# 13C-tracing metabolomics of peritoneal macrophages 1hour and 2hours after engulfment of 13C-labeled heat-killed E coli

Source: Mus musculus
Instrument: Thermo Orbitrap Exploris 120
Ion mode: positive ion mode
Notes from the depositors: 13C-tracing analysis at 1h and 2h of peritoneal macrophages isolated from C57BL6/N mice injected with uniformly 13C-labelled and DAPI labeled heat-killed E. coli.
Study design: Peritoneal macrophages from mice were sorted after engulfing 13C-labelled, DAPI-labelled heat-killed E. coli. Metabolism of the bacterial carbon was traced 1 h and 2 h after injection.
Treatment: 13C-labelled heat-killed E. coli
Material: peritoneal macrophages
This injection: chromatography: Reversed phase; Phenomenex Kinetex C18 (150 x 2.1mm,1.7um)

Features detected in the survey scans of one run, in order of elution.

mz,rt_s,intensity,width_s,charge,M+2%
322.993,54,4.8e4,33,-,-
89.008,54,9.6e4,42,-,-
100.014,55,1.0e5,56,-,-
132.104,55,7.8e4,1,-,-
71.029,55,4.7e4,42,-,-
239.103,55,5.4e4,8,-,-
101.012,55,3.9e4,4,-,-
202.078,57,7.4e5,2,-,-
182.985,57,4.9e5,19,-,-
153.998,58,3.6e4,13,-,-
249.957,58,4.4e4,46,-,-
186.956,59,5.2e5,8,1,-
189.123,59,1.1e5,7,-,-
261.145,59,6.6e4,6,-,-
110.020,59,8.7e5,3,-,-
83.038,59,5.5e4,2,-,-
194.118,59,4.1e4,5,-,-
203.139,60,7.0e4,7,-,-
112.520,60,3.8e4,4,-,-
115.964,60,9.5e4,55,-,-
156.991,60,8.1e4,55,-,-
218.139,60,6.4e4,5,-,-
110.542,60,9.8e4,59,-,-
83.038,61,8.2e4,1,-,-
180.990,61,4.0e4,58,-,-
232.980,62,5.3e4,5,-,-
114.972,62,3.7e4,57,-,-
269.113,62,5.2e4,5,-,-
73.532,62,1.7e5,55,-,-
110.522,63,9.0e4,24,-,-
186.956,63,5.8e5,6,-,-
154.990,63,2.7e5,25,-,-
119.528,63,6.0e4,42,-,-
202.078,64,7.2e5,2,-,-
82.065,64,3.7e4,2,-,-
158.965,64,4.1e4,3,-,-
160.076,64,6.1e4,8,-,-
111.550,64,5.5e4,56,-,-
253.118,65,1.2e5,9,1,-
100.510,65,5.6e5,1,-,-
182.985,65,4.9e5,5,1,-
186.956,66,5.9e5,1,-,-
117.960,66,4.9e4,42,-,-
83.038,66,7.6e4,15,-,-
82.537,67,7.7e5,50,-,-
100.510,67,5.6e5,9,-,-
113.964,67,5.0e5,56,1,-
195.993,67,1.9e5,55,-,-
77.999,67,1.2e5,55,-,-
143.040,67,6.8e4,56,-,-
202.078,67,7.5e5,4,-,-
199.169,68,4.0e4,60,-,-
186.956,68,6.3e5,2,-,-
155.003,68,6.2e4,45,-,-
148.019,68,4.5e4,60,-,-
217.155,68,3.7e4,10,-,-
140.951,68,3.6e4,53,-,-
90.009,69,1.1e5,18,-,-
158.964,69,4.2e4,3,-,-
182.985,69,5.3e5,11,1,-
201.008,70,3.0e5,48,-,-
131.974,70,1.4e5,58,-,-
331.916,70,4.2e4,57,-,-
219.019,70,5.7e4,46,-,-
161.970,70,4.1e4,58,-,-
171.993,71,3.5e5,22,-,-
112.520,71,4.0e4,2,-,-
110.020,71,8.2e5,4,-,-
145.035,71,5.0e4,59,-,-
101.012,71,4.6e4,6,-,-
111.020,72,8.7e5,4,-,-
186.131,72,4.6e4,51,-,-
186.956,73,6.9e5,5,-,-
102.553,73,4.5e4,26,-,-
223.988,73,4.3e5,34,-,-
91.028,73,1.4e5,56,-,-
119.536,74,5.1e4,51,-,-
130.967,74,2.3e5,46,-,-
114.074,74,9.1e4,49,-,-
367.150,74,3.8e4,10,-,-
68.994,75,6.2e4,20,-,-
254.949,75,4.2e4,43,-,-
154.967,75,8.9e4,53,-,-
120.024,75,4.3e4,53,-,-
88.023,76,8.4e4,36,-,-
130.008,76,6.4e4,55,-,-
158.964,76,5.0e4,1,-,-
99.056,76,4.4e4,55,-,-
119.086,77,2.0e5,61,-,-
87.004,77,1.5e5,56,-,-
148.977,77,2.4e5,46,-,-
101.096,77,9.9e4,53,-,-
224.989,77,5.4e4,54,-,-
70.013,78,3.6e5,56,-,-
115.076,78,4.0e4,21,-,-
156.966,78,1.3e5,45,-,-
83.536,78,1.0e5,59,-,-
171.993,79,3.3e5,6,1,-
110.522,79,8.2e4,17,-,-
111.020,79,8.1e5,4,-,-
158.003,79,3.2e5,60,-,-
159.969,79,2.6e5,38,1,-
141.959,79,5.0e5,57,-,-
143.997,79,8.8e4,61,-,-
176.013,79,8.2e4,56,-,-
186.956,80,7.3e5,9,-,-
182.985,80,5.2e5,5,-,-
141.114,80,3.0e5,61,-,-
120.081,80,2.4e5,15,-,-
236.939,80,7.7e4,44,-,-
202.078,80,7.4e5,4,-,-
176.972,80,5.3e5,47,-,-
100.510,80,5.2e5,3,-,-
79.018,80,5.1e5,56,-,-
87.081,80,1.5e5,46,-,-
182.962,80,8.8e4,58,-,-
139.982,80,3.7e4,31,-,-
159.962,81,4.9e4,43,-,-
213.185,81,4.3e4,64,-,-
202.078,82,7.6e5,4,-,-
223.988,82,4.6e5,25,-,-
170.488,83,5.3e4,58,2,-
182.985,83,5.1e5,4,-,-
83.038,83,6.2e4,9,-,-
90.009,83,9.9e4,26,-,-
121.065,84,1.6e5,59,-,-
80.050,84,7.5e4,26,-,-
105.016,84,3.9e4,49,-,-
100.510,84,4.9e5,6,-,-
110.020,86,8.0e5,11,-,-
111.020,86,7.8e5,2,-,-
186.956,86,7.4e5,4,-,-
82.022,86,4.5e4,8,-,-
159.969,86,2.5e5,18,-,-
246.145,86,5.4e4,18,-,-
150.014,86,4.6e4,59,-,-
182.029,86,5.4e4,37,-,-
162.998,86,3.8e4,37,-,-
202.078,86,7.4e5,5,-,-
167.999,87,6.1e4,54,-,-
101.012,87,3.7e4,4,-,-
182.985,89,5.3e5,15,-,-
219.134,90,1.6e5,11,-,-
112.520,90,3.7e4,16,-,-
111.020,92,7.8e5,7,-,-
81.521,93,8.7e5,3,-,-
100.510,93,4.3e5,1,-,-
200.972,93,3.9e5,58,1,-
202.078,94,7.5e5,8,-,-
184.961,95,5.4e4,45,-,-
115.076,95,3.9e4,7,-,-
485.812,96,8.1e4,31,-,-
82.537,97,6.1e5,14,-,-
467.801,97,6.8e4,36,-,-
260.161,97,3.7e4,6,-,-
186.956,98,7.9e5,11,-,-
202.078,98,7.2e5,3,-,-
303.884,98,4.4e4,51,-,-
110.020,99,7.7e5,5,-,-
204.967,99,1.3e5,43,-,-
227.983,99,4.6e4,39,-,-
199.988,99,3.1e5,46,-,-
194.118,99,2.3e5,2,1,-
102.128,99,2.1e5,3,1,-
578.275,99,4.7e4,1,-,-
578.024,99,4.6e4,1,-,-
235.000,99,3.7e4,5,-,-
223.108,100,3.9e5,2,1,-
210.112,100,7.1e4,2,-,-
322.690,100,3.9e4,1,-,-
237.123,100,1.1e5,2,1,-
606.546,100,5.5e4,1,-,-
203.139,100,1.8e5,3,1,-
189.123,100,1.5e5,3,-,-
387.205,100,5.4e4,1,-,-
173.078,100,5.3e4,2,-,-
281.150,100,5.2e4,2,-,-
224.631,100,4.0e4,1,-,-
638.807,100,1.6e5,1,-,-
233.150,100,1.5e5,2,1,-
394.717,100,1.1e5,1,-,-
150.128,101,4.4e4,3,-,-
415.898,101,2.0e5,1,3,-
261.145,101,1.3e5,2,-,-
247.129,101,1.1e5,2,1,17
233.170,101,9.8e4,1,-,-
667.078,101,8.0e4,1,-,-
243.134,101,7.3e4,1,-,-
367.870,101,7.1e4,1,-,-
153.139,101,5.9e4,3,-,-
306.695,101,5.2e4,1,-,-
243.183,101,1.9e5,1,2,-
231.170,101,5.1e4,1,-,-
483.046,101,3.8e4,1,-,-
81.521,101,8.0e5,12,-,-
256.850,101,2.9e5,1,3,-
384.772,101,1.2e5,1,2,-
606.155,101,7.5e4,1,3,-
727.585,101,4.2e4,1,-,-
578.302,102,8.4e5,1,-,-
